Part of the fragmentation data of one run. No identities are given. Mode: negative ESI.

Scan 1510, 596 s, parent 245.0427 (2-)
m/z 245.043, intensità 999
m/z 171.006, intensità 216
m/z 152.995, intensità 598
m/z 121.913, intensità 102
m/z 121.895, intensità 158
m/z 121.873, intensità 142
m/z 78.958, intensità 720
m/z 78.023, intensità 126
m/z 78.014, intensità 85
m/z 78.003, intensità 112

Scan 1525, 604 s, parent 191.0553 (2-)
m/z 191.056, intensità 999
m/z 121.932, intensità 52
m/z 121.910, intensità 72
m/z 121.898, intensità 76
m/z 121.871, intensità 121
m/z 85.028, intensità 111
m/z 78.026, intensità 58
m/z 78.020, intensità 61
m/z 78.014, intensità 52
m/z 77.999, intensità 115

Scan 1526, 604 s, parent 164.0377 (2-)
m/z 121.907, intensità 796
m/z 121.886, intensità 784
m/z 121.870, intensità 927
m/z 121.860, intensità 455
m/z 110.252, intensità 440
m/z 78.018, intensità 794
m/z 77.999, intensità 999
m/z 77.994, intensità 579
m/z 77.986, intensità 441
m/z 63.961, intensità 441

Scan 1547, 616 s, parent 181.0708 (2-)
m/z 181.071, intensità 999
m/z 121.912, intensità 282
m/z 121.889, intensità 245
m/z 121.870, intensità 262
m/z 101.023, intensità 547
m/z 89.023, intensità 250
m/z 78.023, intensità 272
m/z 78.012, intensità 212
m/z 71.013, intensità 485
m/z 59.013, intensità 415

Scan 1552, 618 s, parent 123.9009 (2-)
m/z 123.901, intensità 999
m/z 121.921, intensità 176
m/z 121.911, intensità 105
m/z 121.903, intensità 144
m/z 121.891, intensità 296
m/z 121.883, intensità 129
m/z 121.867, intensità 165
m/z 78.022, intensità 218
m/z 78.013, intensità 214
m/z 78.000, intensità 204

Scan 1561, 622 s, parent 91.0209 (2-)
m/z 93.000, intensità 999
m/z 91.021, intensità 92
m/z 78.033, intensità 60
m/z 78.026, intensità 73
m/z 78.021, intensità 181
m/z 78.009, intensità 104
m/z 77.999, intensità 159
m/z 77.989, intensità 46
m/z 74.990, intensità 747
m/z 59.966, intensità 155

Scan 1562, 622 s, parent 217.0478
m/z 213.797, intensità 412
m/z 181.071, intensità 900
m/z 121.919, intensità 432
m/z 121.902, intensità 323
m/z 121.892, intensità 999
m/z 121.869, intensità 794
m/z 78.026, intensità 315
m/z 78.021, intensità 686
m/z 78.013, intensità 494
m/z 78.002, intensità 600

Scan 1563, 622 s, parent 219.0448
m/z 121.935, intensità 474
m/z 121.916, intensità 877
m/z 121.898, intensità 637
m/z 121.887, intensità 999
m/z 121.863, intensità 588
m/z 78.032, intensità 538
m/z 78.023, intensità 763
m/z 78.013, intensità 465
m/z 78.008, intensità 520
m/z 77.996, intensità 567

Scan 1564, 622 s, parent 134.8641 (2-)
m/z 134.864, intensità 999
m/z 121.913, intensità 181
m/z 121.894, intensità 197
m/z 121.868, intensità 182
m/z 109.960, intensità 80
m/z 78.020, intensità 148
m/z 78.011, intensità 147
m/z 77.999, intensità 167
m/z 77.987, intensità 84
m/z 75.007, intensità 78

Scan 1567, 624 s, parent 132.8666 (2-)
m/z 132.867, intensità 999
m/z 121.920, intensità 80
m/z 121.908, intensità 78
m/z 121.887, intensità 126
m/z 121.873, intensità 104
m/z 78.031, intensità 53
m/z 78.020, intensità 129
m/z 78.010, intensità 122
m/z 78.002, intensità 53
m/z 77.997, intensità 93

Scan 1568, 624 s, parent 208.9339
m/z 121.937, intensità 309
m/z 121.919, intensità 572
m/z 121.901, intensità 559
m/z 121.890, intensità 999
m/z 121.867, intensità 627
m/z 78.027, intensità 322
m/z 78.022, intensità 857
m/z 78.013, intensità 617
m/z 78.000, intensità 719
m/z 77.989, intensità 311

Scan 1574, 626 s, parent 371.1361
m/z 371.137, intensità 999
m/z 211.125, intensità 139
m/z 207.067, intensità 52
m/z 121.919, intensità 93
m/z 121.900, intensità 82
m/z 121.889, intensità 121
m/z 121.876, intensità 74
m/z 78.022, intensità 106
m/z 78.012, intensità 103
m/z 78.000, intensità 143

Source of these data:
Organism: Mus musculus
Instrument: Thermo Q Exactive HF hybrid Orbitrap
Sample: material: cultured cells; treatment: DON (6-diazo-5-oxo-L-norleucine); chromatography: HILIC; SeQuant ZIC- pHILIC (150 x 2.1mm, 5um)
Title: Targeting Pancreatic Cancer Metabolic Dependencies through Glutamine Antagonism.
Accession: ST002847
